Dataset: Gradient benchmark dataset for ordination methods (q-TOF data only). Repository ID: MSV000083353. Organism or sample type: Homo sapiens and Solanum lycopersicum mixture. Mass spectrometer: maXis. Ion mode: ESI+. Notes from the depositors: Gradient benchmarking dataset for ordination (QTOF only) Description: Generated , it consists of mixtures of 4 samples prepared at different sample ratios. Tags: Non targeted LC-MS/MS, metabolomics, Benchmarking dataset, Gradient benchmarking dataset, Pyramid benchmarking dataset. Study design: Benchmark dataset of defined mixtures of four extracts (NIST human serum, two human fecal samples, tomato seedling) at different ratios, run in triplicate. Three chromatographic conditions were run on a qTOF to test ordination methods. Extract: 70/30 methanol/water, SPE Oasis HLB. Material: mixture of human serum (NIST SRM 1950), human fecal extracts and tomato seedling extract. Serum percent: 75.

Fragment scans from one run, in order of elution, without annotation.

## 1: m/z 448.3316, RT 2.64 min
145.0966 19
147.1146 20
159.1134 17
179.1054 15
187.1458 21
193.1211 19
195.1138 15
269.1901 33
275.2011 18
287.1979 100
288.2040 33
305.2167 19
430.3294 81
431.3366 30

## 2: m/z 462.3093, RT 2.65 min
96.0784 17
102.0895 18
124.1102 18
194.0803 18
202.1071 15
219.0454 15
255.1693 29
273.1808 100
274.1841 28
283.1715 29
301.1812 95
302.1859 16
444.3133 43
445.3237 15

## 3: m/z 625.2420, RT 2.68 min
393.9703 5
477.9901 7
540.0058 17
541.0093 4
558.0162 6
622.0290 100
623.0318 33

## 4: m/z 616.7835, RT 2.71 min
172.1157 34
177.0509 65
290.0059 25
291.9342 35
299.1094 26
335.1571 27
339.2279 31
413.9906 24
415.9686 38
455.9869 38
476.0036 28
477.9792 47
540.0073 74
558.0189 100

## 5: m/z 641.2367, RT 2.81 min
121.0637 8
145.0650 8
201.0543 14
265.0874 12
266.0898 8
293.0807 30
307.0979 31
323.0897 9
325.1057 100
326.1106 17
351.0861 72
352.0888 9
462.1943 11
602.0223 25

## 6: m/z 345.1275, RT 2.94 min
165.0702 23
166.0765 56
167.0817 9
193.0768 5
201.0453 100
202.0487 13
203.0429 27

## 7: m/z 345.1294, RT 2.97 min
165.0692 30
166.0764 77
167.0793 9
193.0751 4
201.0460 100
202.0492 13
203.0434 24

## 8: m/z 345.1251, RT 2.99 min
165.0677 15
166.0763 69
167.0838 4
201.0452 100
202.0482 9
203.0447 25

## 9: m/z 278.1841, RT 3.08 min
105.0684 30
117.0686 31
155.0849 27
178.0758 27
179.0837 36
191.0841 100
192.0907 24
193.0997 16
203.0844 29
204.0922 37
205.0999 52
218.1080 60
233.1315 63
278.1879 21

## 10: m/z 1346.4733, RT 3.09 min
126.0538 20
138.0535 17
144.0634 23
167.0323 13
168.0610 11
186.0740 40
187.0740 11
197.0456 11
204.0843 44
256.0850 11
274.0913 100
275.0958 25
292.1049 38
366.1394 20

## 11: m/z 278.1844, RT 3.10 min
91.0521 25
105.0680 37
117.0681 46
129.0680 14
155.0844 27
178.0774 28
179.0836 34
191.0848 100
192.0908 27
203.0845 33
204.0924 33
205.1001 50
218.1082 67
233.1318 51

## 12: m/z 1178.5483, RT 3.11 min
126.0529 16
138.0536 22
144.0640 14
167.0315 14
186.0766 44
189.0869 22
197.0429 15
204.0848 65
217.0805 35
274.0919 100
275.0960 18
288.1170 21
292.1022 41
366.1396 13

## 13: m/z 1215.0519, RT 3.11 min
126.0529 12
138.0547 9
144.0652 9
167.0332 14
186.0750 18
189.0858 12
197.0445 10
204.0861 28
215.0541 8
217.0813 19
256.0818 8
274.0915 100
275.0940 13
292.1041 35

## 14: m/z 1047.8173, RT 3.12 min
126.0533 20
138.0528 21
144.0627 25
167.0314 19
179.0332 12
186.0750 54
189.0839 25
197.0438 23
204.0863 47
217.0809 42
274.0919 100
275.0968 17
288.1195 17
292.1036 28

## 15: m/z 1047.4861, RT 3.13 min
126.0539 19
138.0548 14
144.0653 27
161.0928 11
167.0317 11
186.0738 45
189.0860 31
197.0414 18
204.0850 52
217.0822 46
274.0923 100
275.0964 17
288.1222 16
292.1031 25

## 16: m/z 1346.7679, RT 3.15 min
126.0536 18
138.0544 17
144.0639 22
167.0326 12
168.0647 11
186.0758 52
189.0862 14
197.0421 8
204.0864 73
217.0811 13
274.0912 100
275.0932 12
292.1016 35
366.1381 10

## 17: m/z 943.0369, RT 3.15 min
120.0792 21
126.0530 34
138.0530 27
144.0636 25
167.0328 19
168.0620 17
186.0753 40
189.0863 49
197.0444 24
204.0852 42
217.0808 57
274.0919 100
275.0928 18
292.1025 35

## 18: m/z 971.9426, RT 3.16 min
144.0641 21
167.0325 25
186.0742 16
189.0873 27
197.0466 25
204.0833 34
214.0688 14
215.0540 17
217.0811 41
256.0814 18
274.0898 100
275.0970 15
288.1177 20
292.1029 30

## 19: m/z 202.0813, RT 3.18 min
91.0531 8
103.0517 26
104.0565 5
115.0518 33
117.0673 54
118.0729 11
127.0520 26
145.0624 100
146.0665 18
155.0589 71
156.0619 8

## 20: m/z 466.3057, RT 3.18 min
158.0798 26
185.1317 27
199.1474 39
201.1591 22
209.1303 52
211.1441 21
213.1622 42
227.1427 57
227.1784 29
319.2390 72
337.2484 100
338.2537 22
412.2826 88
413.2890 28

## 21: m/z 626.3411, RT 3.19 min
321.2530 6
339.2652 10
414.2961 27
415.2982 8
478.9876 6
541.0038 12
559.0147 5
622.0289 4
623.0267 100
624.0295 37

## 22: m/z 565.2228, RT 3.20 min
121.0628 11
164.0677 4
171.0406 6
219.0757 9
237.0877 11
247.0768 25
248.0829 5
263.0693 15
264.0743 5
265.0823 100
266.0880 26
291.0614 51
292.0629 8
402.1692 12

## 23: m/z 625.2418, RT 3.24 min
307.0956 6
325.1069 16
351.0862 10
393.9699 5
475.9942 5
477.9882 7
540.0055 17
541.0098 5
558.0168 6
622.0289 100
623.0319 34

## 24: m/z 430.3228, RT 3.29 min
114.0902 42
119.0823 19
124.1125 21
133.0971 15
145.0484 16
161.1347 30
173.1353 17
255.2085 44
273.2194 26
287.1639 15
287.1997 100
288.2025 23
412.3213 99
413.3221 37

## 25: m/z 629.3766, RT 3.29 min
145.0977 16
201.1652 14
213.1611 12
255.2103 14
273.2195 8
351.0859 8
352.0864 13
363.3059 14
381.3148 100
382.3174 21
399.3242 58
400.3313 15
414.3016 8
417.3411 11

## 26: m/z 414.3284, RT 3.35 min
121.0975 16
126.1264 20
133.1005 22
147.1155 24
157.1000 44
159.1159 29
171.1157 15
175.1103 21
253.1954 99
254.1969 27
271.2044 68
272.2092 15
396.3245 100
397.3229 28

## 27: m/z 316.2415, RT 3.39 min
85.0263 100
144.1014 45
145.1034 5
155.1429 6
257.1747 18
258.1796 4
316.2458 29

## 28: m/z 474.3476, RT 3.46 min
147.1168 7
149.0948 17
161.1305 29
162.1312 9
163.1090 11
255.2099 24
273.2209 100
274.2242 18
385.3091 24
386.3134 9
396.3253 18
414.3351 81
415.3389 23
456.3470 15

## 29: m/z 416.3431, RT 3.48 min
114.0901 10
126.1265 11
145.1002 10
147.1158 17
159.1158 12
161.1316 100
162.1345 13
173.1323 8
255.2105 73
256.2133 14
273.2200 93
274.2250 18
398.3416 89
399.3436 27

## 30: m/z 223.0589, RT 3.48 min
118.9972 7
169.0328 41
171.0133 7
190.9988 71
192.0016 18
193.0002 15
194.9941 7
196.9760 9
207.0314 87
208.0332 15
209.0108 100
210.0109 24
211.0055 12
214.9871 17

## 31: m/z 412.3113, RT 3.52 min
93.0714 24
105.0703 15
124.1093 34
126.1302 13
147.0813 17
149.1322 66
150.1351 12
159.0782 12
213.1273 12
255.2137 16
269.1867 87
270.1866 20
394.3078 100
395.3081 33

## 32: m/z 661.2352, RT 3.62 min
559.2216 22
560.2219 11
561.2119 6
587.2086 8
588.2130 5
602.0367 6
619.2391 100
620.2395 44
621.2423 21
622.2451 7
661.2449 14

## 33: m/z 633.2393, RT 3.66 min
190.0853 19
255.1134 14
286.1258 7
287.1395 7
299.1021 9
299.1393 100
300.1413 19
301.1173 10
326.1283 8
327.1341 31
400.1641 8
411.1470 10
427.1520 15
429.1632 11

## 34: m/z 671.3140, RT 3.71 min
188.9420 24
219.0568 26
509.2458 39
509.2813 53
510.2859 36
540.0145 33
602.0154 100
622.0165 24
624.0200 28

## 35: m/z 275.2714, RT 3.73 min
88.0741 32
102.0896 18
103.0941 5
106.0837 51
212.2362 13
230.2477 31
256.2635 100
257.2693 25
258.2732 4
275.2751 73

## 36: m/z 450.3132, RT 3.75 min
147.1181 18
161.1315 38
163.1486 24
175.1457 18
177.1281 32
201.1630 71
215.1786 55
264.1602 20
297.2583 17
321.2601 48
339.2674 79
340.2716 22
414.3039 100
415.3035 29

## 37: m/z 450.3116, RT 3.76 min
133.1010 19
135.1151 20
147.1162 27
158.0801 31
161.1313 32
175.1472 31
177.1271 24
201.1630 59
215.1776 43
321.2563 51
339.2685 92
340.2699 21
414.2996 100
415.3027 28

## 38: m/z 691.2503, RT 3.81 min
409.1603 51
410.1668 12
515.1995 7
519.9932 11
539.9994 11
600.2187 9
601.2183 10
602.0329 13
614.2334 10
659.2321 11
660.2444 29
661.2531 9
662.2572 10
691.2577 100

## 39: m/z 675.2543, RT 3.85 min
181.0899 5
409.1584 18
410.1549 8
573.2463 20
574.2383 6
576.2490 5
601.2340 11
602.2281 6
603.2211 7
633.1607 5
633.2550 100
634.2561 43
635.2516 20
672.3215 7

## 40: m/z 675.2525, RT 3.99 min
497.1819 23
498.1880 7
499.1841 6
557.1912 8
558.1975 9
616.2123 8
617.2145 8
643.2418 35
644.2484 100
645.2466 40
646.2446 28
657.2496 51
658.2590 24
659.2607 9

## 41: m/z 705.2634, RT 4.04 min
249.0516 34
265.1111 34
327.1749 33
450.0510 38
513.1787 62
614.2338 72
615.2349 35
616.2538 36
644.0126 60
673.2482 93
674.2646 100
675.2569 62
687.2607 74
689.2709 45

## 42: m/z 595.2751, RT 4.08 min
107.0824 12
109.0996 14
133.1005 5
145.1034 7
161.1326 5
173.0218 8
261.2227 5
335.2566 100
336.2609 19

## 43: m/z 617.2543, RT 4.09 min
119.0862 7
265.0053 8
283.0176 100
284.0276 9
335.2546 41
336.2587 15
339.2228 14
393.9668 7
413.9723 6
415.9731 5
475.9905 9
477.9899 7
540.0004 22
558.0262 8

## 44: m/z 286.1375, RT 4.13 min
115.0529 18
135.0426 21
143.0472 23
159.0450 4
171.0420 23
173.0601 10
201.0544 100
202.0574 19

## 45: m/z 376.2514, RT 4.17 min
125.0669 6
126.0533 11
208.1415 17
209.1284 58
210.1182 6
218.1277 36
219.1123 11
260.1468 5
275.1739 31
292.2022 71
293.1867 48
294.1883 11
302.1862 100
303.1867 17

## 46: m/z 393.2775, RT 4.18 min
209.1282 7
292.1994 18
293.1915 12
302.1831 23
376.2125 6
376.2586 100
377.2616 24

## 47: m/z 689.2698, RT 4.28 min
497.1806 25
540.0065 15
556.1995 19
557.1948 19
582.0175 14
602.0232 33
630.2264 24
657.2552 71
658.2625 100
659.2648 99
660.2527 21
671.2769 48
672.2749 48
673.2733 20

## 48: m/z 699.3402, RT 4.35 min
240.0911 10
358.6717 12
365.1065 11
537.3036 100
538.3151 18
622.0221 12

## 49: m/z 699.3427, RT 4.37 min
147.0319 4
156.0348 5
228.0600 6
277.1369 24
321.0508 5
347.0981 6
358.1627 50
358.6658 20
359.1678 8
365.1053 12
421.1289 11
537.3006 100
538.3066 26

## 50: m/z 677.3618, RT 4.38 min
109.0996 7
121.1001 10
123.1145 7
135.1157 9
149.1312 13
159.1155 8
173.1319 11
187.1481 10
243.2087 22
261.2203 100
262.2242 17
279.2324 8
335.2566 23
353.2666 16

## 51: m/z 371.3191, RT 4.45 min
245.9311 5
247.9287 9
268.2621 100
269.2632 9
297.9965 4
331.9555 8

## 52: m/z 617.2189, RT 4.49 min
182.9948 15
201.0074 19
242.9850 15
246.9585 17
264.9690 46
282.9792 84
300.9901 100
317.1783 70
335.1893 41
357.0156 17
375.0220 21
391.2171 22
540.0016 25
599.2144 13

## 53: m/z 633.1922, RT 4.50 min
198.9648 11
230.9995 9
262.9290 21
298.9477 18
312.9666 11
314.9745 9
332.1465 9
333.1519 100
335.2580 27
354.9769 19
363.2520 9
371.9770 9
372.9835 27
374.9863 20

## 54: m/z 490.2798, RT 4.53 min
104.1037 26
146.9804 29
184.0727 6
285.2411 28
286.2539 6
387.1847 5
431.2169 100
432.2191 16
433.2181 4
450.3019 4
490.2806 7

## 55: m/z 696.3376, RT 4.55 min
219.0506 9
228.0565 8
243.2107 8
261.2210 42
262.2231 12
277.1371 26
293.0551 11
347.0954 8
353.2675 13
358.1645 84
358.6643 34
455.1030 8
537.3019 100
538.3099 13

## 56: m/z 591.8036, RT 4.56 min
104.1052 27
177.0054 7
184.0723 100
185.0769 8
219.0191 9
261.0298 14
275.0489 9
293.0491 18
317.1790 8
321.0475 38
322.0584 8
335.1856 10
450.2970 11
468.3048 27

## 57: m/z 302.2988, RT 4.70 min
83.0650 31
106.0897 35
145.0951 28
229.1269 34
263.9123 34
284.2606 39
284.2935 100
285.2955 38

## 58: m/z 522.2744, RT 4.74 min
81.0703 8
104.1102 7
107.0813 6
124.1229 5
161.1369 8
184.0730 64
185.0767 5
186.0809 6
233.0603 5
245.2278 5
260.0602 5
337.2730 100
338.2788 23
341.1730 5

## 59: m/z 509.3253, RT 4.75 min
104.1062 16
124.9947 4
184.0729 100
185.0798 7

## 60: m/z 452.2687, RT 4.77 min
98.1015 5
104.1071 9
109.0989 6
121.0970 7
124.9971 8
135.1182 5
149.1296 5
155.0088 8
184.0727 9
237.2187 9
280.2581 12
281.2753 5
311.2570 100
312.2599 28

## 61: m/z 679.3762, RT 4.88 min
109.0986 10
123.1158 8
133.0997 9
137.1336 9
161.1324 11
163.0617 11
163.1487 8
245.2257 62
246.2298 15
263.2352 100
264.2420 16
337.2716 69
338.2791 19
622.0374 9

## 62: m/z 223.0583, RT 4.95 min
102.9458 20
140.9603 20
151.0224 28
169.0270 33
190.9987 86
192.0038 26
207.0312 67
208.0323 28
208.9800 21
209.0105 100
210.0046 23
214.9761 20

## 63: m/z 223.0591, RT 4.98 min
107.0466 17
118.0391 19
122.0016 13
150.9371 12
169.0353 69
189.0278 13
191.0008 90
191.9990 28
196.9760 15
197.0090 15
198.9876 13
207.0306 83
208.0344 24
209.0130 100

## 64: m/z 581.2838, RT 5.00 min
93.0676 8
95.0839 9
109.0973 8
119.0837 8
147.1170 11
149.1302 19
161.1272 8
165.1623 12
175.1479 16
245.2255 98
246.2294 21
263.2369 100
264.2402 17
337.2732 53

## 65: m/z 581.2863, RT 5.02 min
95.0836 14
109.0999 13
121.0998 13
123.1153 13
133.0998 18
147.1165 18
149.1301 12
161.1310 12
163.1494 11
245.2254 78
246.2284 15
263.2359 100
264.2386 20
337.2749 42

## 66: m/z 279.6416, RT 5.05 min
86.0967 11
104.1062 29
124.9993 43
136.9307 16
154.9403 12
162.9439 11
172.9515 18
180.9564 13
181.0230 15
184.0722 100
190.9627 24
198.9662 16
216.9769 28
240.1008 27

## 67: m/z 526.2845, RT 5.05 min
104.1055 12
119.0820 17
124.9986 11
145.1013 10
147.1192 14
159.1162 13
184.0741 100
185.0756 36
186.0784 41
187.0808 12
240.1031 12
337.2737 12
385.2756 90
386.2747 19

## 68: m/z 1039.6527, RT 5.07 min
104.1063 6
184.0723 100
185.0770 6
520.3382 34
521.3410 13

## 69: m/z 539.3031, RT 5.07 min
104.1052 12
107.0824 6
121.0986 6
146.9807 100
147.1172 9
181.0248 7
184.0724 15
240.0990 26
337.2096 11
337.2741 95
338.2739 7
359.2602 6
473.1987 13
483.2475 53

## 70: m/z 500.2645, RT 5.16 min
109.0987 9
120.9632 15
121.0996 12
133.1013 11
176.9891 8
195.0039 20
337.2738 45
338.2767 11
377.2660 10
439.2220 23
457.2325 100
458.2304 16
473.1942 36
474.2007 13

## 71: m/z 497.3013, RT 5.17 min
93.0682 13
95.0841 17
97.0301 11
107.0852 18
131.0835 15
135.1165 15
184.0718 100
228.9769 11
335.2582 32
337.2705 29
439.2148 12
457.2319 72
473.1983 41
474.1983 14

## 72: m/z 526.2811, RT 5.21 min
91.0522 16
95.0823 18
98.9822 29
131.0833 26
173.1314 18
184.0726 18
185.1314 15
354.2822 21
355.2811 16
385.2730 100
386.2752 32
479.1897 16
481.2286 59
482.2343 21

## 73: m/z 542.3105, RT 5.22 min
104.1055 34
146.9806 19
184.0724 15
337.2726 16
483.2478 100
484.2517 25
485.2553 5
502.3292 4

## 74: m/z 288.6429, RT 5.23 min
86.0940 19
104.1044 22
124.9978 43
184.0717 100
188.9246 17
196.9288 23
206.9266 16
214.9383 81
231.9290 25
237.9915 52
240.0987 25
252.9543 30
256.0039 88
272.9862 18

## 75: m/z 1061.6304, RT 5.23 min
104.1053 33
184.0724 5
483.2476 40
484.2516 9
520.3389 14
542.3214 100
543.3253 29
544.3353 10

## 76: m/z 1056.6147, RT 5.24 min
104.1056 100
184.0715 9
198.0901 9
483.2489 29
484.2500 5
502.3293 9
520.3401 24
521.3497 6
534.3550 18
539.3109 6
542.3220 60
543.3270 9
798.9788 7
974.5171 8

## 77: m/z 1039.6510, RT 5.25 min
104.1054 10
184.0726 22
502.3294 5
520.3394 100
521.3427 26
522.3455 4

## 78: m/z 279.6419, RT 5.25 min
104.1051 32
112.9902 16
124.9974 19
136.9288 19
154.9402 16
162.9472 14
172.9515 28
180.9579 14
184.0732 100
190.9619 34
198.9672 25
210.9662 12
216.9783 47
228.9776 16

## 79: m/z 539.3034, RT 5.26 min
104.1058 41
146.9809 18
184.0724 12
240.0992 5
337.2042 7
337.2727 19
473.1967 10
483.2481 100
484.2539 4
502.3293 9

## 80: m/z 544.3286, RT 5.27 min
104.1053 17
124.9985 6
184.0724 100
185.0756 5
483.2471 5

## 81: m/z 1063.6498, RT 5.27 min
104.1056 27
184.0725 49
483.2482 10
502.3303 6
520.3398 100
521.3431 26
526.3304 5
542.3215 21
543.3248 7
544.3389 98
545.3432 27
546.3459 6

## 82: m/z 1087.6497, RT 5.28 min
104.1054 29
184.0729 35
483.2473 12
507.2496 12
520.3399 11
526.3275 6
542.3212 23
543.3246 6
544.3395 100
545.3419 27
546.3475 5
566.3217 22
567.3250 7
568.3394 9

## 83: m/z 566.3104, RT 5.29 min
86.0948 5
104.1055 50
124.9973 7
146.9810 19
184.0726 100
361.2743 4
463.2231 4
507.2484 68
508.2503 23

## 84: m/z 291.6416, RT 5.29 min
104.1064 44
124.9991 19
131.0011 15
136.9331 23
154.9410 15
162.9465 20
172.9510 21
180.9571 14
184.0735 100
190.9632 26
198.9665 38
210.9646 12
216.9781 49
228.9798 18

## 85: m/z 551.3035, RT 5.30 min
104.1051 100
124.9998 9
184.0731 62
203.0440 10
216.9813 12
228.9854 9
240.0973 20
337.2093 18
343.1975 19
473.1975 21
479.1886 16
497.1960 22
502.3340 19
526.3392 20

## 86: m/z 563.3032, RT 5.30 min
104.1054 39
146.9812 22
176.9910 5
184.0734 28
240.0998 9
343.1948 12
361.2737 8
383.2625 5
463.2255 7
497.1871 5
507.2469 100
508.2595 10
526.3209 12
527.3273 5

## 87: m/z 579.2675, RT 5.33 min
149.0167 4
230.9954 12
249.0031 11
341.0493 9
353.2658 100
354.2668 24

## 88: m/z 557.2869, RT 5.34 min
95.0838 8
109.0997 12
123.1157 7
190.9999 6
221.2247 7
239.2362 52
240.2403 12
257.2472 16
313.2727 100
314.2765 22

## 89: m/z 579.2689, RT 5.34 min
212.9838 5
230.9937 11
249.0014 12
341.0536 6
353.2662 100
354.2679 19

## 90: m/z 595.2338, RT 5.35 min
182.9975 14
201.0058 26
246.9572 14
264.9692 57
282.9791 100
300.9893 97
313.2023 34
331.2151 48
357.0131 15
369.2312 15
375.0284 23
387.2393 16
467.2000 16
535.2211 18

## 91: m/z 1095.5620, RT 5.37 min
191.0002 5
239.2374 30
240.2394 5
313.2729 13
537.3040 84
538.3080 27
539.2879 100
540.2921 25
541.2881 10
